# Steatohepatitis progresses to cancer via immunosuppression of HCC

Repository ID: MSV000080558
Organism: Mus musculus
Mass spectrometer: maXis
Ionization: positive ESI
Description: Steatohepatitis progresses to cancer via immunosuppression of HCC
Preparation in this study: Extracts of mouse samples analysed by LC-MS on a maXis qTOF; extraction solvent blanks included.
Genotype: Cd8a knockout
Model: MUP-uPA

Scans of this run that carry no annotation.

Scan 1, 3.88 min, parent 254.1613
weak (<25%): 79.052	81.072	86.032	95.083	97.102	106.005	115.078	123.081	127.039	144.111	177.071	194.125	203.152	211.138	217.084	236.189	239.137	239.168	241.154
strong (>25%): 85.027	86.991	97.067	105.000	157.116	162.112	193.165	221.157	244.160

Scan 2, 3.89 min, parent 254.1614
weak (<25%): 83.085	97.101	109.063	111.118	122.029	123.009	133.102	143.094	144.104	149.098	157.117	162.113	185.148	189.166	193.160	194.150	204.122	221.156	230.149	235.102	237.152	239.166	244.159	245.159	246.150
strong (>25%): 85.029	86.991	105.001

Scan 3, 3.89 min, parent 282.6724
weak (<25%): 76.020	79.051	81.071	83.085	84.086	85.028	116.016	121.103	144.013	162.117	163.154	164.022	166.144	179.050	189.170	194.062	202.170	223.171	246.166	257.253	258.170	259.175	260.150	263.174	265.182	267.172	272.186
strong (>25%): 162.024

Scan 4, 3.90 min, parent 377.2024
weak (<25%): 79.054	95.048	95.087	109.102	145.110	188.154	189.115	189.138	223.138	277.180	278.217	321.175	323.188	359.212
strong (>25%): 99.082	113.058	151.113	161.132	163.116	179.146	202.148	209.117	227.132	239.166	245.144	277.221	295.233	339.183

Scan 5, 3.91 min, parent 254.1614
weak (<25%): 79.053	81.070	83.085	97.103	122.026	127.118	143.093	144.102	164.124	185.147	193.151	194.153	221.154	230.144	239.140	239.168	242.152	244.160	254.161
strong (>25%): 85.027	86.990	105.001	157.114	162.115

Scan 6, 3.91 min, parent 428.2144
weak (<25%): 100.022	120.082	147.031	148.024	204.070	233.165	261.166	299.180	426.211	426.245
strong (>25%): 146.028	428.213

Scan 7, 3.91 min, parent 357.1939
weak (<25%): 139.050	151.079	159.116	190.110	210.124
strong (>25%): 79.051	83.084	86.095	95.049	109.064	113.061	116.070	117.070	133.068	160.134	163.114	169.117	177.130	189.116	191.104	207.155	209.122	223.134	227.128	247.138	286.184	311.181	339.182

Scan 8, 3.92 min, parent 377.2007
weak (<25%): 117.071	135.115	163.113	191.106	321.166	341.214	342.737
strong (>25%): 81.068	85.066	95.086	99.080	113.061	149.095	151.114	153.132	161.137	179.142	209.120	219.142	227.136	239.170	245.143	277.218	295.227	309.132	339.179	358.198	375.196

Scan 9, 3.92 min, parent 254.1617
weak (<25%): 81.069	83.084	93.070	97.065	97.102	111.117	122.034	127.112	143.096	157.116	163.117	164.124	199.100	203.142	219.144	221.154	235.138	237.153	239.166	244.159	245.156	246.153	254.162
strong (>25%): 85.027	86.990	105.001	162.113	193.160

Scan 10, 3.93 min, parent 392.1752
weak (<25%): 76.021	122.027	123.120	133.104	161.098	179.110	189.092	202.019	207.105	209.118	225.114	229.094	243.124	247.130	257.123	271.154	277.213	282.118	300.133	303.140	310.113	328.120	339.185	346.138	346.172	357.196	390.197
strong (>25%): 392.176

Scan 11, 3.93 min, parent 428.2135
weak (<25%): 100.021	120.081	147.031	148.027	156.077	186.060	227.134	236.151	239.168	261.160	291.203	297.160	311.223	313.164	329.170	346.268	410.208	413.162	413.238	418.746	426.235	426.287
strong (>25%): 146.028	428.214

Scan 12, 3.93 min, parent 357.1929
weak (<25%): 355.168
strong (>25%): 83.084	88.036	111.044	113.061	119.085	131.088	135.120	139.073	151.081	161.094	163.112	169.085	171.150	172.124	181.130	191.110	209.098	209.120	223.135	227.131	230.125	235.133	243.140	273.192	339.181	355.225	357.195

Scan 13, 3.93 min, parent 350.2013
weak (<25%): 81.072	85.074	121.070	121.104	123.121	148.024	148.128	153.129	166.135	167.113	175.151	183.139	211.141	211.170	263.208	285.185	287.172	304.189	313.241	321.683	333.184	334.212	339.686	343.706	348.190
strong (>25%): 147.119	165.129	350.201

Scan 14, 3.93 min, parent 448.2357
weak (<25%): 111.083	116.016	131.089	138.024	139.111	175.115	197.119	223.133	295.238	307.236	309.171	351.194	414.236	429.270	431.200
strong (>25%): 173.121	273.191	291.198	294.219	309.212	311.219	410.253	428.271	430.224	432.249	434.263	446.315	448.240

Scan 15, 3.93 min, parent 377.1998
weak (<25%): 86.095	113.061	125.097	163.117	171.095	190.117	194.125	227.126	278.232	305.177	340.222
strong (>25%): 99.081	107.084	121.103	135.117	151.116	179.146	189.119	191.108	209.119	239.164	277.222	295.229	323.178	339.182	357.193	375.162	375.201

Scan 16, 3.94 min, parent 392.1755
weak (<25%): 122.028	125.097	132.016	133.102	151.114	156.013	161.099	189.094	202.019	207.105	225.114	229.093	253.145	257.089	257.124	271.157	277.220	282.120	300.132	303.128	310.112	328.123	329.121	346.168	372.184	374.166	390.202
strong (>25%): 392.175

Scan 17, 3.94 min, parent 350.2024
weak (<25%): 81.069	83.046	83.084	85.065	87.044	105.073	107.087	116.070	122.029	126.023	133.064	137.098	163.028	183.139	186.813	211.172	221.117	225.176	229.190	313.195	321.671	333.181	335.184	339.818	348.196
strong (>25%): 147.117	165.129	350.201

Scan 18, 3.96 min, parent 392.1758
weak (<25%): 122.028	125.096	133.102	156.014	161.101	171.104	179.107	189.094	189.115	202.018	207.103	225.114	229.090	243.125	257.120	271.156	277.217	282.117	295.229	300.130	303.131	310.113	328.124	346.140	372.188	374.162	390.198
strong (>25%): 392.176

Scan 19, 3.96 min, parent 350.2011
weak (<25%): 93.070	97.068	104.999	107.089	123.116	130.076	167.106	169.098	183.134	198.136	211.175	217.080	217.128	223.174	229.183	264.110	273.176	292.231	310.152	331.183	339.182	341.690	348.142	348.181
strong (>25%): 147.116	165.129	333.174	350.205

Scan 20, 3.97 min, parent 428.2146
weak (<25%): 99.081	100.020	101.025	123.082	147.033	149.134	151.116	170.061	189.118	193.120	239.171	261.157	293.212	295.228	299.179	311.227	315.199	366.193	393.236	410.210	410.224	412.233	414.249	426.177	426.208	426.278
strong (>25%): 146.028	428.211

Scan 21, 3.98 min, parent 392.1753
weak (<25%): 122.027	125.095	133.100	135.083	161.094	171.080	171.102	179.109	184.013	202.020	207.101	225.115	229.091	243.122	257.122	277.226	282.118	292.231	300.128	303.123	328.123	346.134	372.186	373.177	374.162	374.197	390.208
strong (>25%): 392.175

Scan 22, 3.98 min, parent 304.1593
weak (<25%): 95.083	117.075	120.059	130.051	132.012	145.061	148.932	150.964	160.132	177.165	185.104	188.046	200.170	201.150	212.112	218.110	231.119	258.115	258.160	259.138	263.174	287.129	287.162	287.201	288.168	296.228	302.212
strong (>25%): 304.161

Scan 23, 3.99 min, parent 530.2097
weak (<25%): 119.088	126.021	131.087	155.106	197.130	199.152	212.143	333.205	433.246	448.244	451.258	460.255	462.276	480.290	513.261	514.277	527.291	528.236	528.277
strong (>25%): 139.113	173.118	211.138	293.215	294.213	311.226	432.240	450.253	478.267

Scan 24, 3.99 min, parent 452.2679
weak (<25%): 86.099	155.105	159.113	163.118	165.129	173.116	188.073	203.127	211.137	231.215	235.179	251.176	275.199	294.218	311.226	317.217	346.239	417.233	418.219	432.237	433.244	435.249
strong (>25%): 277.216	293.210	295.230	434.258	450.256	452.272

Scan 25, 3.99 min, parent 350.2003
weak (<25%): 121.104	123.117	129.104	133.112	147.119	164.039	177.122	183.141	211.172	216.155	229.150	251.165	277.179	287.187	313.192	317.210	331.238	332.147	332.189	334.200	343.144	347.722	348.170
strong (>25%): 165.130	229.191	333.172	348.218	350.198

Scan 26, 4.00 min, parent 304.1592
weak (<25%): 76.019	79.054	85.029	86.007	120.078	132.012	141.073	146.174	154.125	159.114	163.096	165.070	195.082	208.962	212.114	213.102	231.084	232.078	244.127	258.114	258.156	269.157	287.131	287.161	290.218	290.274	302.239
strong (>25%): 304.161

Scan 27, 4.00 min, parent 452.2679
weak (<25%): 97.101	122.028	125.094	133.106	135.119	139.111	147.119	173.120	189.113	193.123	275.202	276.211	277.220	286.181	293.209	294.214	295.226	311.218	327.201	335.211	432.245	433.252	435.259	437.262	450.207
strong (>25%): 434.260	450.254	452.270

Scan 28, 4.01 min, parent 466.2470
strong (>25%): 110.072	116.072	119.086	139.110	145.103	165.129	217.087	239.164	259.207	261.155	267.198	277.215	289.209	291.142	291.194	294.212	295.225	299.201	340.201	393.230	428.213	430.240	446.220	449.244	464.229	464.284	464.726	466.252

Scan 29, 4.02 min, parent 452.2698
weak (<25%): 121.101	122.027	137.098	163.113	171.102	173.119	211.137	275.205	277.217	293.210	294.219	296.232	311.219	313.241	335.238	348.220	398.237	414.228	416.249	436.262	437.248
strong (>25%): 139.114	295.229	432.244	434.258	435.264	450.257	452.266

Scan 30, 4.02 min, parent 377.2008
weak (<25%): 95.086	99.082	121.066	121.102	131.086	133.102	135.117	139.112	147.114	151.114	163.114	179.146	191.105	209.120	227.132	237.153	246.148	278.220	295.229	311.142	316.160	339.186	359.199	361.193	375.150	375.192
strong (>25%): 245.140	277.217

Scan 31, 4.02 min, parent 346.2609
weak (<25%): 117.038	121.107	130.054	133.101	139.117	171.102	173.121	191.148	196.132	211.100	211.132	214.092	224.129	228.109	232.154	237.161	248.157	265.177	273.192	274.117	275.202	291.193	293.219	309.209	327.217	329.251	344.251
strong (>25%): 346.260

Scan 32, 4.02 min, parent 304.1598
weak (<25%): 86.095	95.085	99.082	113.060	127.066	131.995	139.113	145.073	154.117	155.160	160.136	167.111	169.097	180.177	203.071	211.120	212.107	217.142	244.177	247.099	267.162	275.088	275.125	281.198	287.133	289.182	290.224
strong (>25%): 304.163

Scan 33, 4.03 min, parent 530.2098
weak (<25%): 122.027	126.025	139.111	151.111	155.108	173.121	212.134	213.125	229.157	243.083	275.201	294.218	311.224	335.236	414.240	433.248	452.255	460.262	496.285	513.260	514.277	527.251	527.280
strong (>25%): 211.137	293.214	432.247	450.254	478.268

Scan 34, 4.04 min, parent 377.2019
weak (<25%): 95.048	95.085	99.081	119.086	121.102	139.113	147.118	227.130	237.153	239.168	259.210	278.226	316.163	323.187	325.204	339.184	358.197	360.188	375.172
strong (>25%): 151.113	161.133	163.114	179.145	209.121	245.141	246.145	277.219	295.230

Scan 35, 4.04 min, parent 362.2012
weak (<25%): 81.069	119.086	129.071	131.085	153.129	165.128	171.112	172.134	213.152	223.173	233.133	267.177	270.153	311.223	342.173
strong (>25%): 121.065	122.028	123.083	133.100	141.091	153.090	221.152	230.127	239.166	291.189	316.161	360.188	362.197

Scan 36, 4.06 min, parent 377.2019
weak (<25%): 81.070	99.079	107.084	111.082	121.099	131.086	133.104	135.114	137.097	161.134	163.116	179.147	191.107	193.163	209.120	227.131	237.150	278.224	339.185	341.181	360.188
strong (>25%): 151.112	239.161	245.141	277.215	295.230	375.163	375.196

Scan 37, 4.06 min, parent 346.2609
weak (<25%): 99.078	139.109	154.125	173.118	181.121	196.137	211.132	214.092	214.152	216.105	227.130	239.167	263.201	275.207	284.231	291.161	291.198	293.210	296.159	309.210	310.178	311.224	328.204	328.252	330.187	344.244
strong (>25%): 160.137	346.261

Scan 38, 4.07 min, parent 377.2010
weak (<25%): 79.056	95.049	95.087	99.081	113.097	121.106	139.115	149.099	161.133	209.119	225.146	227.133	242.118	246.143	275.204	293.214	296.235	305.179	357.176	358.152	360.190	375.160
strong (>25%): 179.147	239.169	245.141	277.219	295.228	375.189

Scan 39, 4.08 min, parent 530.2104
weak (<25%): 119.088	122.028	139.113	151.114	155.109	173.121	174.125	213.126	243.084	275.203	294.212	311.225	312.228	406.257	414.223	433.245	448.244	451.252	496.275	513.267	514.268	528.246
strong (>25%): 211.134	293.214	432.244	450.253	460.257	478.263

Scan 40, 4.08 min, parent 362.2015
weak (<25%): 81.070	110.074	140.117	149.104	153.099	179.109	187.148	211.090	232.065	240.162	307.185	309.218	316.162	325.205	327.215	343.211
strong (>25%): 99.045	117.054	122.028	123.082	141.092	163.151	223.172	230.120	233.137	291.197	360.186	362.200

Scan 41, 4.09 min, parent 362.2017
weak (<25%): 95.086	118.058	149.097	153.129	163.139	191.143	215.149	235.128	316.152	329.173	342.190	344.193	345.189	360.226	360.304
strong (>25%): 81.070	99.044	117.056	122.029	123.082	141.091	162.023	223.173	230.127	309.205	343.188	360.183	362.202

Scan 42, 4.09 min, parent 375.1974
weak (<25%): 93.071	95.048	107.087	159.104	161.135	164.119	355.184	360.192
strong (>25%): 99.081	113.060	121.104	123.082	135.121	145.101	149.096	176.118	179.144	181.124	209.122	227.129	237.156	239.169	245.141	277.216	295.227	316.157	339.182	357.188

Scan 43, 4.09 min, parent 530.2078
weak (<25%): 125.096	139.113	148.004	155.110	163.116	173.117	174.125	193.125	211.134	223.134	294.217	311.224	347.183	414.232	433.245	448.234	451.263	452.252	496.268	511.250	513.269	514.298	527.303	528.230	528.269
strong (>25%): 293.212	432.241	450.250

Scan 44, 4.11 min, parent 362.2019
weak (<25%): 86.096	93.069	121.102	127.075	135.118	139.075	159.127	187.083	193.124	224.173	307.190	309.216	316.159	344.197	348.209	360.147	360.181
strong (>25%): 81.070	117.057	122.029	123.082	141.095	162.026	223.172	230.127	360.241	360.268	362.204

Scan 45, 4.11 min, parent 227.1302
weak (<25%): 93.065	105.047	113.060	115.053	117.071	121.099	125.038	132.059	132.110	135.118	145.099	155.106	161.130	163.119	169.060	180.084	181.130	187.036	189.112	191.125	199.010	203.178	208.111	208.131	209.116	217.083
strong (>25%): 216.084	227.133

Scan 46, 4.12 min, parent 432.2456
weak (<25%): 81.069	123.117	132.104	139.114	151.113	173.120	193.125	194.122	209.118	211.132	239.166	271.215	291.190	309.210	351.217	353.231	396.223	412.215	413.221	414.235	415.235	430.305
strong (>25%): 293.213	294.215	311.224	416.252	430.231	432.242

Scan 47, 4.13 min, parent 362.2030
weak (<25%): 99.042	99.081	107.088	119.088	123.080	141.093	151.090	162.020	173.119	177.129	189.162	195.139	195.178	211.135	223.175	227.126	230.126	240.159	241.188	293.211	309.172	311.223	316.128	344.226	360.179	360.248
strong (>25%): 122.027	362.201

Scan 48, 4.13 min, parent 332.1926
weak (<25%): 116.015	128.108	152.085	161.944	176.115	183.135	190.126	203.124	205.160	238.146	254.182	257.100	268.150	277.158	277.216	279.160	303.135	313.131	313.203	330.163
strong (>25%): 101.024	162.023	255.165	259.110	293.208	315.164	318.174	332.195

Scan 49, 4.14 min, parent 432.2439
weak (<25%): 99.080	121.102	132.014	139.114	151.113	173.119	186.102	211.135	235.139	258.152	275.200	291.200	293.181	294.210	311.227	317.208	396.220	412.214	417.255	430.180	430.314
strong (>25%): 193.124	232.102	293.215	414.234	416.252	430.229	432.241

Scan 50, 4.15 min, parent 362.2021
weak (<25%): 86.096	107.085	125.096	135.120	165.126	271.172	289.184	291.193	307.193	316.147	317.162	325.194	344.195	345.188	345.211	346.209	347.231
strong (>25%): 95.086	117.054	122.028	141.094	177.126	309.208	327.223	360.184	360.223	360.271	362.201

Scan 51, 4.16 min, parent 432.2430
weak (<25%): 123.115	125.098	139.112	149.093	151.114	163.115	165.129	173.112	175.111	211.135	214.091	223.133	232.103	244.139	275.204	294.218	311.225	351.185	398.246	412.218	413.222	414.231	415.232	416.252	430.224	430.293
strong (>25%): 293.214	432.244
